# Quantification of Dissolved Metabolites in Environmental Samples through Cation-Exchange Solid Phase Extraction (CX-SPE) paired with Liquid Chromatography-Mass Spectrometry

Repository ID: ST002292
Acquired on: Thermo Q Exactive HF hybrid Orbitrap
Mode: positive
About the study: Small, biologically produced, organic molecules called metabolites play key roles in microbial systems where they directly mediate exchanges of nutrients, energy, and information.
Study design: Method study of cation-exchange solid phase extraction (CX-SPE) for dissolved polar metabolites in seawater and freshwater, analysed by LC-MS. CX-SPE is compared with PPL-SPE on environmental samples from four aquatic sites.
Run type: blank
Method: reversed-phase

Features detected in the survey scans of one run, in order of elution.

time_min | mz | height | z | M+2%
11.02 | 173.133 | 3.7e5 | 1 | -
11.02 | 255.211 | 2.7e5 | 1 | -
11.02 | 208.622 | 2.7e5 | 2 | -
11.02 | 231.625 | 2.4e5 | 2 | -
11.02 | 462.243 | 1.5e5 | 1 | -
11.02 | 230.617 | 1.4e5 | - | -
11.02 | 211.112 | 9.8e4 | - | -
11.02 | 299.201 | 8.1e4 | - | -
11.02 | 416.301 | 5.3e4 | - | -
11.02 | 541.146 | 4.9e4 | - | -
11.03 | 188.564 | 2.7e5 | - | -
11.03 | 124.041 | 1.0e5 | - | -
11.03 | 301.216 | 7.7e4 | - | -
11.03 | 223.636 | 5.8e4 | - | -
11.03 | 325.238 | 8.9e4 | - | -
11.04 | 330.337 | 1.3e5 | 1 | -
11.04 | 393.305 | 1.3e5 | 1 | -
11.04 | 271.206 | 9.3e4 | - | -
11.05 | 102.027 | 9.7e4 | - | -
11.05 | 111.021 | 3.8e5 | - | -
11.06 | 540.333 | 5.5e4 | - | -
11.06 | 452.280 | 1.9e5 | 1 | -
11.06 | 414.304 | 9.0e4 | - | -
11.06 | 122.539 | 7.1e4 | - | -
11.07 | 496.306 | 7.8e4 | - | -
11.07 | 338.284 | 5.0e4 | - | -
11.07 | 124.041 | 9.8e4 | - | -
11.09 | 102.092 | 1.4e5 | - | -
11.10 | 326.285 | 6.9e4 | - | -
11.12 | 91.030 | 1.4e5 | - | -
11.12 | 319.191 | 5.5e4 | - | -
11.13 | 255.232 | 5.6e4 | - | -
11.14 | 408.254 | 3.4e5 | 1 | -
11.14 | 102.092 | 1.5e5 | - | -
11.14 | 209.077 | 1.3e5 | - | -
11.15 | 212.032 | 9.9e4 | - | -
11.15 | 436.285 | 5.5e4 | - | -
11.15 | 95.050 | 1.7e5 | - | -
11.15 | 288.939 | 8.2e4 | 3 | -
11.18 | 188.564 | 2.8e5 | - | -
